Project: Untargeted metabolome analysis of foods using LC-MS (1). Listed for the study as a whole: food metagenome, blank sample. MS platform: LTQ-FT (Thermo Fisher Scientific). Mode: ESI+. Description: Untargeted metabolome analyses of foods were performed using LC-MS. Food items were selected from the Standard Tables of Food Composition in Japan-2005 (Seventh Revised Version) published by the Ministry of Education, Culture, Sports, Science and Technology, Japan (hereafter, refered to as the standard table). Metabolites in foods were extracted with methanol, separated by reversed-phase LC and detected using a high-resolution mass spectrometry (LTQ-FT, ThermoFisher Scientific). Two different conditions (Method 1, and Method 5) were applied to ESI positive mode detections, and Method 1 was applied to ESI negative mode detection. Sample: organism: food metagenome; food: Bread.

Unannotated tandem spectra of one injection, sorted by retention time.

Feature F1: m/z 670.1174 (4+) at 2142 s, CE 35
strong (>30%): 648.1401 751.0873 821.1583
medium (5-30%): 587.7823 609.1709 615.9936 620.3459 643.5457 812.7193 863.8933
weak (<5%): 339.2948 420.3372 428.3463 483.9713 487.4140 528.4284 563.4995 641.0529 649.6651 659.8406 706.9415 812.0017 839.5913 875.9590 1834.4281 1934.1158 1941.3665 1952.2457

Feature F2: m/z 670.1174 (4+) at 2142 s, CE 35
strong (>30%): 647.8918 750.8965 820.9803
medium (5-30%): 615.8331 812.0032 863.5722 1988.0553 1992.8044
weak (<5%): 339.2218 487.3504 587.5679 608.9378 620.2473 640.9587 643.3964 649.4442 651.7620 706.5970 767.3851 783.0438 814.8837 839.5446 1938.9266 1951.5500 1957.1661 1977.9323 1978.8518 1986.8660

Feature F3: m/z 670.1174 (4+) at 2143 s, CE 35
strong (>30%): 648.1829 751.1871 821.2644
medium (5-30%): 615.9769 863.9290 1972.2771 1980.3270 1998.0476
weak (<5%): 339.3222 428.3271 483.8009 587.7815 609.5435 620.3937 641.0469 643.4905 649.7468 811.9071 812.6249 822.4948 876.0607 1852.7052 1917.4357 1929.6664 1933.4293 1947.7864 1953.9032 1986.9679

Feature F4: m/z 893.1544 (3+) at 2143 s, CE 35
strong (>30%): 682.1251 863.8978 1018.2496 1315.7286 1316.7490 1929.7489 1975.5306 1992.6062
medium (5-30%): 668.2791 811.8798 839.7133 920.2549 1019.1768 1055.6140 1060.2560 1074.7965 1124.4623 1125.6401 1126.2751 1147.6707 1230.7380 1231.5122 1232.5544 1317.7260 1939.9991 1983.3308 1996.3162 1999.1028

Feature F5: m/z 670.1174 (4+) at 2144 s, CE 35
strong (>30%): 648.0416 750.9458 821.0468
medium (5-30%): 609.0457 615.9125 811.9243 863.7329 1929.2072 1973.1036 1995.2322
weak (<5%): 428.3168 484.0093 528.4713 587.7388 620.2567 643.5728 649.3911 751.6525 812.5270 839.6395 1857.6627 1875.9823 1950.2184 1962.7714 1971.6854 1980.2689 1989.5397 1994.3142

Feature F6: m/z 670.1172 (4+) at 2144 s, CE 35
strong (>30%): 648.1107 751.0834 821.1770
medium (5-30%): 609.1214 616.0268 863.8892 1848.1747 1893.0052
weak (<5%): 428.3180 541.8348 563.5399 587.6454 620.3829 641.1005 643.5495 649.4268 650.3565 659.7398 707.2609 811.9083 812.6455 839.5980 875.6057 1903.4486 1957.9825 1958.6842 1970.0789 1976.3031

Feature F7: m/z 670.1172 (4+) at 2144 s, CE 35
strong (>30%): 647.9354 750.9379 820.9764
medium (5-30%): 615.8365 811.9879 863.6599 1960.6532 1980.4559 1999.6857
weak (<5%): 428.3096 528.3590 584.1622 587.5185 609.0124 620.2495 643.2664 649.0201 652.2986 659.8339 706.3518 715.0688 815.0035 1893.0839 1900.7273 1909.3199 1940.6072 1961.7943 1998.7859

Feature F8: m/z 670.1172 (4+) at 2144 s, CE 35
strong (>30%): 648.1747 751.1373 821.2281
medium (5-30%): 609.1873 616.0770 620.3322 643.7079 812.2828 864.0009 1991.1857
weak (<5%): 339.2386 428.3549 484.7028 541.9628 563.6707 588.0087 649.5081 650.6229 751.9465 839.6009 875.9218 1891.9167 1917.7927 1934.4796 1983.4542 1984.9025 1989.5834 1998.0966

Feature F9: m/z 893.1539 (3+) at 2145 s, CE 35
strong (>30%): 682.2548 863.8467 1018.4268 1231.1415 1315.6921 1316.6847
medium (5-30%): 643.4699 668.1668 673.2668 811.9500 821.5003 839.5229 875.7117 1019.1533 1055.6238 1060.8191 1074.9047 1124.2889 1125.3322 1126.3844 1231.9723 1317.7152 1362.7793 1924.4069 1972.9574 1980.9783 1987.8752 1989.9000

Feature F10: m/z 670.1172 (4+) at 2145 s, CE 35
strong (>30%): 648.1813 751.2341 821.2393
medium (5-30%): 616.2643 620.3583 750.5856 812.1760 863.8936 1933.8265 1955.8362 1985.1493
weak (<5%): 420.3817 428.4112 483.9585 528.3027 563.4830 587.8976 608.7556 609.4144 643.5919 649.5849 650.5000 783.6414 815.2361 839.5266 875.6750 1962.4744 1969.6442

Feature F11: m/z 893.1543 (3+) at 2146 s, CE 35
strong (>30%): 682.1904 863.9194 1018.3773 1126.4211 1231.0925 1315.6683 1316.6665 1945.2668
medium (5-30%): 524.5106 632.5618 643.4821 821.8444 839.5121 875.7230 920.5212 1055.6392 1060.3654 1074.8857 1075.6543 1124.4358 1125.5790 1147.8369 1231.8552 1317.7286 1414.8771 1930.5466 1969.7037 1976.6942

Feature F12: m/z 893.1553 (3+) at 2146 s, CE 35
strong (>30%): 682.0443 682.7060 864.0119 1018.6778 1075.0748 1125.6807 1126.5801 1315.7925 1316.6823 1993.9276 1998.6088
medium (5-30%): 643.4198 673.3459 839.5590 920.3242 1055.4476 1060.4833 1075.8735 1124.4221 1230.7515 1231.3562 1232.0570 1317.8102 1867.2948 1882.7435 1924.9944 1942.9088 1988.4236

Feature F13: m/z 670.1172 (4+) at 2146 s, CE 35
strong (>30%): 648.2756 751.2667 821.3392
medium (5-30%): 616.1927 620.5312 812.2886 864.0056 1988.5559
weak (<5%): 339.2974 420.5585 428.3448 528.5908 588.0270 609.3564 643.7260 649.8403 707.3237 752.3835 783.6732 813.1290 815.1496 822.3792 1907.3146 1930.2386 1937.4603 1958.8259 1984.6687 1987.9338

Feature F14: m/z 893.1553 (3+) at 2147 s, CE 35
strong (>30%): 682.1700 863.8209 1018.3137 1074.9196 1125.9484 1231.0745 1315.6646 1316.7144 1900.9393 1981.2594 1993.8821
medium (5-30%): 524.3533 643.4355 673.0122 811.9802 821.2969 839.4903 875.7964 1055.5909 1060.4800 1124.4668 1147.8109 1864.9558 1928.2537 1955.2643 1957.4945 1974.3279 1978.6488

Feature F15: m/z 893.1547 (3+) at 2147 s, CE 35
strong (>30%): 682.1639 839.5490 863.6899 1018.2751 1075.0984 1125.9397 1231.0466 1231.9279 1315.7394 1316.7399
medium (5-30%): 632.6337 643.4641 658.5692 821.5507 864.3741 920.3981 1019.2358 1060.5691 1124.9886 1126.6904 1317.7787 1913.6648 1935.5773 1963.7115 1964.3264 1978.5316 1987.5573 1997.5426

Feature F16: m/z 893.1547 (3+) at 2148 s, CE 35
strong (>30%): 682.1572 863.7299 1018.3369 1125.9663 1315.7130 1316.7313 1920.4441 1994.7411
medium (5-30%): 524.3912 643.4553 658.5892 673.2495 811.7978 821.1073 839.4792 875.6825 920.3893 974.0100 1055.5814 1060.4250 1074.7996 1075.4462 1124.1376 1125.0164 1230.9015 1231.8730 1362.8671 1888.0868

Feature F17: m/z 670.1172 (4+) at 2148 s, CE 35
strong (>30%): 648.2736 751.2832 821.3718
medium (5-30%): 616.0699 620.6006 643.7617 812.7720 864.1005 1934.5920 1962.0038 1993.1062
weak (<5%): 339.2593 428.3463 528.5394 563.8317 587.9837 609.3041 616.7114 641.0764 650.1329 783.6017 811.9374 815.2920 1930.2449 1948.3673 1958.5697 1970.6082 1984.5985

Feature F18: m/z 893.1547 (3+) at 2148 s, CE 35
strong (>30%): 1997.2063
medium (5-30%): 682.2725 683.1480 863.9639 1018.3760 1019.1223 1074.9629 1124.2775 1125.4343 1126.3676 1231.1008 1232.0421 1315.7527 1316.7769 1317.8334 1937.1417 1946.7166 1952.1931 1992.1555 1998.1879 1999.2698
weak (<5%): 584.1530 673.2095 821.9118 839.6978 920.3364 1055.6040 1060.1152

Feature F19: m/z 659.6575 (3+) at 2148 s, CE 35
strong (>30%): 546.9589 604.9470
medium (5-30%): 491.8600 516.8807 540.6523 541.3095 575.8625 598.8042 629.6679 648.5117 693.7240 728.2392 737.3169 799.2202 863.0120 863.6548 897.8010 906.7609 1860.5048 1972.0895
weak (<5%): 480.0588 566.7753 619.5200 647.8120 686.6957 819.4224 1937.9950 1965.6857

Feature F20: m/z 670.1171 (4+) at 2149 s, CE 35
strong (>30%): 648.2108 751.2347 821.3682
medium (5-30%): 616.2415 620.5124 649.5706 863.9766 1999.7885
weak (<5%): 420.2734 428.3339 541.8592 587.9189 609.3561 611.7121 643.7356 650.3796 652.6745 707.0156 783.6811 812.0626 812.8378 815.7712 1959.7966 1977.2345 1986.1545 1991.7125 1994.9216 1998.3480

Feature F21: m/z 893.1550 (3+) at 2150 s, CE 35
strong (>30%): 682.1912 863.5411 864.2681 1018.4595 1074.9209 1231.1553 1315.6786 1316.7435
medium (5-30%): 632.6963 643.3502 658.4631 673.3547 683.0866 821.2149 839.6158 1019.2183 1055.8081 1060.3613 1061.3389 1124.4749 1125.1021 1125.9603 1232.0865 1317.7507 1927.6506 1942.7982 1946.1936 1986.3246

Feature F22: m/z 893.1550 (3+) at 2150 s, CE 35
strong (>30%): 682.1476 863.7881 1018.2503 1231.0189 1315.7504 1316.8014 1963.9147 1985.1127
medium (5-30%): 673.0837 812.3959 839.5568 874.9219 875.8565 920.2151 1055.7397 1060.2393 1072.7814 1074.9302 1124.2534 1125.6332 1126.3750 1414.6754 1485.7876 1896.3434 1934.9030 1949.8280 1974.1615 1994.1844

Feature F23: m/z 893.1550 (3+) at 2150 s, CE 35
strong (>30%): 682.2401 863.7708 1018.4192 1125.9630 1231.1067 1232.0731 1315.7445 1316.6943 1317.7313 1980.3170 1989.6266
medium (5-30%): 632.7595 643.3738 673.6984 821.4398 839.5889 864.7121 875.7659 920.3063 1019.3237 1055.5371 1060.4695 1074.8662 1075.7603 1124.0962 1124.8597 1126.8340 1942.2811

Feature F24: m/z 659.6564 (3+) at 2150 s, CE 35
strong (>30%): 541.0954 546.8879 604.9323 1967.5865
medium (5-30%): 485.8161 491.8749 575.9747 598.9262 601.7181 608.8578 632.3412 641.7491 642.9296 645.5983 646.3920 648.2800 686.5690 693.7682 728.1108 737.1404 799.6912 819.7758 863.0757 863.7165 897.8304 906.7842 1965.3419 1970.7081

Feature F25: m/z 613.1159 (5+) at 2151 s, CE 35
strong (>30%): 578.0521 584.5450 587.1158 590.6655 673.9751 708.3798
medium (5-30%): 559.9601 561.0939 564.1581 567.1038 583.5709 591.9935 599.8666 601.0294 602.5030 606.5154 656.3436 669.7803 671.2775 675.6641 700.9117 701.5801 728.0360 898.2763 1932.3251 1939.3419 1971.2057 1999.6917

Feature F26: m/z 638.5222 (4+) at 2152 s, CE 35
strong (>30%): 741.3908 803.4391
medium (5-30%): 598.6306 602.9784 629.1110 629.9009 703.1105 797.5042 806.8286 813.1513 822.1760 1882.2411 1908.4425 1939.9709 1961.0272 1967.9924
weak (<5%): 480.7238 544.3890 594.0977 601.7928 611.9750 626.0789 684.4203 708.6978 765.1378 822.8118 1053.8258 1985.5228

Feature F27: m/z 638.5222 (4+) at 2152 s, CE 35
strong (>30%): 602.9487 703.0605 741.4190 803.2848 804.0041 1978.9139
medium (5-30%): 598.5782 629.6033 661.1422 742.2242 797.5635 807.0856 813.1334 822.4518 1925.3264 1992.5790 1999.6082
weak (<5%): 599.2766 664.4725 697.3149 703.7952 735.2419 759.5675 764.9968 814.3090 1926.1501 1968.9501 1990.2743

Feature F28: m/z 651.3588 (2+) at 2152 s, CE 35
strong (>30%): 1055.5908
medium (5-30%): 247.1063 612.5543 623.3497 633.1860 638.9702 640.8239 690.3079 1056.6982
weak (<5%): 440.4579 541.4573 597.0569 619.8456 628.8559 636.3190 640.0286 641.8148 700.8137 743.2848 761.5460 762.8107 776.5099 780.1899 810.7397 862.4797 975.0124 975.6379 984.5229

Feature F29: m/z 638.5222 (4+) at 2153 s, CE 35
strong (>30%): 602.8712 702.9899 741.4770 803.0335 803.6884
medium (5-30%): 598.6492 629.3557 765.1052 797.3857 798.2621 812.9763 822.4800 1928.7333 1955.6492 1968.9103 1973.3427 1990.1471 1998.9510
weak (<5%): 605.3441 610.0482 627.1444 813.7551 823.2718 1053.9200 1147.4434 1854.5463 1865.2288 1981.4143

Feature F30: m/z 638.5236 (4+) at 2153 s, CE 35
strong (>30%): 741.5003 803.6182
medium (5-30%): 598.7883 603.0533 627.0086 629.3508 702.9149 703.5604 797.7305 803.0137 807.0674 813.0308 822.3195 1931.9607 1977.3187 1987.1639 1989.1732
weak (<5%): 480.7527 586.9669 600.7137 610.2156 626.0682 661.1923 764.8099 823.2181 1053.9054 1973.1224 1985.6975

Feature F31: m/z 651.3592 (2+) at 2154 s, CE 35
strong (>30%): 1055.6105
medium (5-30%): 247.1314 541.4102 612.5903 633.1982 634.7692 640.5474 641.8311 690.3442 862.4362 975.4515 1056.5295
weak (<5%): 440.4020 569.9913 576.7456 611.9830 624.5762 634.0936 637.7441 638.5654 639.4992 697.2166 726.5235 734.7497 761.5284 762.9043 763.8220 984.5958

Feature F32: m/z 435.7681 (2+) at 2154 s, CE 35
strong (>30%): 515.4155 644.4431
medium (5-30%): 199.0056 227.1096 356.2126 510.3582 626.4207 645.5089 653.5178 757.4940
weak (<5%): 218.2280 253.3639 288.1924 313.7155 322.8446 357.1522 391.2445 418.0886 426.7310 427.4254 451.4019 474.1186 516.4617 537.4971 586.8936 627.4826 635.3646 781.3036

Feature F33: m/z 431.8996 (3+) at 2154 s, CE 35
strong (>30%): 383.0911 525.6148 573.8972 574.5021
medium (5-30%): 377.3535 411.3383 420.6548 461.0411 516.6743 565.3658
weak (<5%): 245.0627 337.8405 371.1913 383.7973 394.1066 416.9724 473.3260 487.7558 503.1551 507.7996 508.4639 526.6260 532.2025 555.9161 566.0939 572.6507 581.6535 590.4514

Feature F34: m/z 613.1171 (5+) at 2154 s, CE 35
strong (>30%): 584.4472 587.1128 590.7692 606.4018 708.1693 1984.8524
medium (5-30%): 564.3614 566.8158 567.9517 577.7874 578.4886 580.1085 581.3801 583.3361 585.2491 586.4426 600.7669 601.7781 603.0010 673.9710 674.5871 675.7228 697.6887 701.0035 704.8686 1935.4641 1965.5397 1980.1697

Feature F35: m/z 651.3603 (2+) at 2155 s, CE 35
strong (>30%): 1055.5923
medium (5-30%): 247.1365 440.3552 528.4540 612.5307 630.8980 633.2991 690.2989 736.4936 761.2680 776.5461 862.3790 975.6174 1056.7102
weak (<5%): 484.3242 541.4594 567.9258 637.1393 639.2680 681.0595 710.6216 728.5539 738.1727 751.5840 755.0323 810.8632 818.9387 984.6689

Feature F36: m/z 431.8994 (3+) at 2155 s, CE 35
strong (>30%): 383.0727 525.5891 573.9064 574.5088
medium (5-30%): 377.4539 411.2034 420.4836 461.0863 516.6026 565.5613 581.5856
weak (<5%): 217.0669 245.0704 394.3238 413.3198 416.9993 417.7153 458.7914 473.3094 485.2624 488.0872 489.2425 508.2444 517.5379 521.3979 540.3361 600.3376 677.5097

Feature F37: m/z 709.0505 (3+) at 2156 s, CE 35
strong (>30%): 821.2589 990.2947 1987.1869
medium (5-30%): 485.3265 627.0427 637.0822 690.6951 695.3945 696.5945 697.5497 822.2892 926.3069 991.2265 1962.6194 1967.6661 1998.0774
weak (<5%): 338.2465 655.4628 660.1394 675.0014 685.5181 692.4146 699.6357 764.6555 894.7849 927.1375 1973.3650 1999.9025

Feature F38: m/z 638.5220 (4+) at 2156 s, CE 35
strong (>30%): 602.8654 703.0270 741.4279 803.5207
medium (5-30%): 598.7690 629.4599 735.3038 812.8980 822.5193 1053.7349 1907.8116 1923.8102 1999.6757
weak (<5%): 331.1070 446.0475 583.9706 584.7640 609.9592 617.6434 704.0037 708.3244 764.9738 796.9064 797.8544 813.7709 996.9636 1983.7450 1992.5265

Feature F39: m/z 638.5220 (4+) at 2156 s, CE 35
strong (>30%): 741.4058 803.4349
medium (5-30%): 598.6064 602.8432 627.5731 702.8832 703.5449 813.0436 822.2794 1994.3068
weak (<5%): 605.5699 610.0048 620.2759 624.4625 628.9492 629.6469 704.2532 765.1005 797.5302 804.7172 823.0004 1053.8999 1938.7880 1943.9114 1956.3318 1957.2567 1959.0780 1970.8287

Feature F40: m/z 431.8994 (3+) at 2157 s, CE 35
strong (>30%): 383.1555 525.5000 574.1395
medium (5-30%): 420.5475 565.3687
weak (<5%): 217.1831 245.1054 377.4328 393.7899 394.4620 411.2585 417.0688 422.4485 460.8486 461.7226 473.1973 487.8473 488.4845 489.2858 508.0565 516.3497 517.2229 526.5060 565.9943 566.7031 581.4329 589.8077 677.4094

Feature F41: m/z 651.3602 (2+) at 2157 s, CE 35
strong (>30%): 1055.5828 1056.5989
medium (5-30%): 247.0898 541.4422 612.4247 613.4756 633.3670 637.8355 639.9368 690.3035 761.5219 862.2930 975.3195
weak (<5%): 327.3487 440.4554 528.5338 576.8901 619.1155 629.6568 630.4668 638.9567 691.4610 729.8797 763.8573 784.8873 863.3660 984.5945 1057.4319

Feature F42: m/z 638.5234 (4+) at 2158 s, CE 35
strong (>30%): 602.9269 702.9285 741.6545 803.1094 803.8140
medium (5-30%): 598.6652 606.5936 629.7103 703.6132 797.3693 813.0132 822.3736 1920.1936 1971.4885 1973.7948 1984.3483
weak (<5%): 446.3608 584.4389 609.9141 620.4870 627.6241 765.1433 765.8484 798.2986 807.0369 1053.8459 1054.7279 1884.8756

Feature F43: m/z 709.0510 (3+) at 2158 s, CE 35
strong (>30%): 821.2570 990.3323 1859.9280
medium (5-30%): 485.4133 626.8065 631.0121 636.9614 643.0074 682.2752 685.4683 691.5004 694.8572 695.5866 696.7969 697.5940 822.1487 926.3648 991.1075 1865.4916 1897.3357 1964.1820 1970.4001 1973.1744 1981.8969 1984.7805 1987.9769 1992.7057
weak (<5%): 627.8074

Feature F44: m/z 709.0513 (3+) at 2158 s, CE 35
strong (>30%): 821.2114 926.2637 990.2175
medium (5-30%): 485.4128 626.8392 636.9498 637.8054 652.0009 658.5394 684.2047 684.8853 685.6628 690.4410 691.3900 694.5221 695.4654 696.4926 697.1514 1942.7477 1970.5895 1986.8074
weak (<5%): 655.3491 676.2961 681.0256 686.5589 692.2803 698.1865 783.4895

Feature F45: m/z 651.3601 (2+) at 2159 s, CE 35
strong (>30%): 1055.6106 1056.7395
medium (5-30%): 247.1124 440.2866 541.3875 612.4670 613.5181 633.5556 690.3267 691.2963 761.4205 862.3596
weak (<5%): 528.3063 577.1561 616.2917 618.2621 624.0693 634.3791 637.5239 639.6356 641.2098 697.5861 740.1175 763.5464 796.5040 863.4293 975.3554 984.5627

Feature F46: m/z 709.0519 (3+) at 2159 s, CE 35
strong (>30%): 637.0558 696.6970 820.9999 821.7336 926.3775 990.3582
medium (5-30%): 485.3610 626.9836 652.2752 654.8956 660.2170 674.9147 685.0997 686.7530 687.8065 690.6606 691.4776 694.4269 695.4081 697.4233 991.1468 1892.2356 1915.2257 1958.5959 1964.7156 1965.4149 1979.4017 1998.3827

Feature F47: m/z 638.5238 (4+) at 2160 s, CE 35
strong (>30%): 741.5261 803.1437 803.7916
medium (5-30%): 598.4125 599.1062 602.8011 603.5130 606.2497 702.9885 703.6562 797.5496 813.1310 822.4598 823.3050 1970.6189 1985.5458
weak (<5%): 584.0806 617.3685 620.5176 621.7466 629.2501 629.9234 701.3309 765.5262 806.7989 1053.7535 1967.5101 1969.2455

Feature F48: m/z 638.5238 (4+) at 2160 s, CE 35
strong (>30%): 602.8470 703.0636 741.3699 803.4099
medium (5-30%): 598.6495 611.5807 614.8278 627.1331 629.0394 629.8534 733.0292 764.9739 797.6110 812.9741 822.2615 1780.4133 1945.3961 1970.7272 1987.3522 1994.7057
weak (<5%): 596.3863 613.2392 617.0079 617.8906 620.0929 623.9247 807.0464 1981.1332

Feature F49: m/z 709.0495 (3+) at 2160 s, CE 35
strong (>30%): 627.0394 636.9819 696.8122 821.1528 990.3669
medium (5-30%): 485.3173 601.0070 649.0350 673.1599 674.9566 681.0087 681.9940 683.0448 684.4340 685.3218 687.5064 690.5184 691.4092 693.6313 694.7497 695.6641 697.9460 789.7977 894.5958 926.1761 1829.0065 1979.4460 1991.7029

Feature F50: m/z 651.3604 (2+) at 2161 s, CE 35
strong (>30%): 612.4823 1055.6234 1056.5770
medium (5-30%): 247.1766 440.2015 613.4937 690.3463 691.4545 761.3583 862.4578 975.3976 984.5129
weak (<5%): 541.3948 576.7156 577.4695 598.0300 608.9530 615.4476 633.3788 634.2049 636.6464 641.4595 675.2505 729.5671 821.0665 863.4515 976.3785 985.5054

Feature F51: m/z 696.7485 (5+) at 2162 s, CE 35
strong (>30%): 806.3036 1957.1331 1996.8396
medium (5-30%): 641.8321 649.4110 664.9412 678.4734 682.3401 683.3693 684.6501 726.7172 769.4290 771.1898 802.2389 807.0344 811.3641 822.2098 888.4841 971.9065 1851.3605 1877.2019 1954.0529 1962.0963 1970.1903 1974.7150 1977.4374 1987.2737 1988.3220
